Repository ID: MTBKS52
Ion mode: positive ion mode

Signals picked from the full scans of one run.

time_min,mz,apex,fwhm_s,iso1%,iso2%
16.71,514.528,1.2e1,4,-,-
16.71,466.431,1.2e1,3,-,-
16.71,470.460,7.1e0,4,-,-
16.72,568.576,3.7e1,4,-,-
16.72,549.510,2.7e1,4,-,-
16.72,102.083,2.1e1,4,-,-
16.72,229.149,1.3e1,6,-,-
16.72,527.448,1.0e1,10,-,-
16.73,338.343,3.9e1,7,-,-
16.73,616.580,3.8e1,9,-,-
16.73,672.640,2.4e1,6,-,-
16.73,480.465,1.5e1,4,-,-
16.73,489.433,1.4e1,5,-,-
16.73,105.959,1.0e1,3,-,-
16.73,723.579,9.1e0,4,-,-
16.73,562.543,3.6e1,10,-,-
16.73,524.515,3.5e1,7,-,-
16.73,512.514,2.4e1,4,-,-
16.73,706.719,2.2e1,6,-,-
16.73,585.515,2.1e1,8,-,-
16.73,695.650,1.6e1,4,-,-
16.74,538.536,3.8e1,15,-,-
16.74,666.667,2.9e1,5,-,-
16.74,567.568,2.9e1,5,-,-
16.74,647.627,2.8e1,7,-,-
16.74,599.520,2.3e1,9,-,-
16.74,700.664,2.1e1,5,-,-
16.74,533.486,1.9e1,7,-,-
16.74,492.468,1.6e1,4,-,-
16.74,139.990,1.1e1,3,-,-
16.75,146.986,3.7e1,8,-,-
16.75,554.564,3.5e1,7,-,-
16.75,619.594,3.4e1,8,-,-
16.75,273.173,3.3e1,12,-,-
16.75,644.615,3.0e1,3,-,-
16.75,687.652,1.7e1,8,-,-
16.75,656.603,1.7e1,3,-,-
16.75,665.700,1.3e1,6,-,-
16.75,487.363,9.1e0,4,-,-
16.76,582.599,4.5e1,4,-,-
16.76,534.497,2.8e1,17,-,-
16.76,522.495,2.7e1,3,-,-
16.76,716.699,2.1e1,4,-,-
16.76,497.480,1.1e1,4,-,-
16.76,1142.967,6.1e0,5,-,-
16.77,585.505,2.3e1,4,-,-
16.77,615.568,2.1e1,5,-,-
16.77,682.629,2.0e1,5,-,-
16.77,105.955,1.2e1,4,-,-
16.77,112.021,1.1e1,3,-,-
16.78,596.619,4.8e1,4,-,-
16.78,648.629,4.5e1,4,-,-
16.78,581.585,3.7e1,6,-,-
16.78,617.577,3.1e1,8,-,-
16.78,521.467,2.1e1,7,-,-
16.78,669.609,1.7e1,4,-,-
16.78,714.705,1.4e1,4,-,-
16.79,551.532,3.9e1,8,-,-
16.79,674.656,3.3e1,7,-,-
16.79,692.705,2.3e1,3,-,-
16.79,570.598,1.9e1,4,-,-
16.79,532.496,1.7e1,5,-,-
16.79,158.963,8.3e0,5,-,-
16.79,751.510,6.1e0,4,-,-
16.79,549.510,2.7e1,4,-,-
16.79,679.690,1.8e1,6,-,-
16.79,708.722,1.5e1,7,-,-
16.79,173.077,8.2e0,6,-,-
16.79,486.506,6.1e0,3,-,-
16.80,589.540,3.8e1,16,-,-
16.80,660.649,3.7e1,5,-,-
16.80,534.506,2.7e1,6,-,-
16.80,601.556,2.4e1,3,-,-
16.80,517.450,1.6e1,7,-,-
16.80,584.629,1.5e1,4,-,-
16.80,491.431,1.3e1,6,-,-
16.80,715.691,1.1e1,8,-,-
16.80,497.365,7.1e0,6,-,-
16.81,591.566,3.6e1,5,-,-
16.81,625.675,1.2e1,3,-,-
16.82,632.619,4.4e1,5,-,-
16.82,627.559,2.6e1,4,-,-
16.82,528.536,2.2e1,4,-,-
16.82,539.544,2.1e1,3,-,-
16.82,597.598,1.5e1,5,-,-
16.82,550.183,1.4e1,6,-,-
16.82,479.439,9.1e0,4,-,-
16.83,666.668,3.9e1,6,-,-
16.83,664.672,3.3e1,4,-,-
16.83,646.627,3.3e1,4,-,-
16.83,519.464,2.2e1,9,-,-
16.83,136.029,1.7e1,3,-,-
16.83,359.252,1.3e1,5,-,-
16.83,567.456,1.0e1,6,-,-
16.84,538.165,2.5e1,5,-,-
16.84,567.560,2.5e1,4,-,-
16.84,217.106,2.3e1,3,-,-
16.84,645.600,2.2e1,4,-,-
16.84,541.567,1.3e1,3,-,-
16.84,112.016,1.0e1,4,-,-
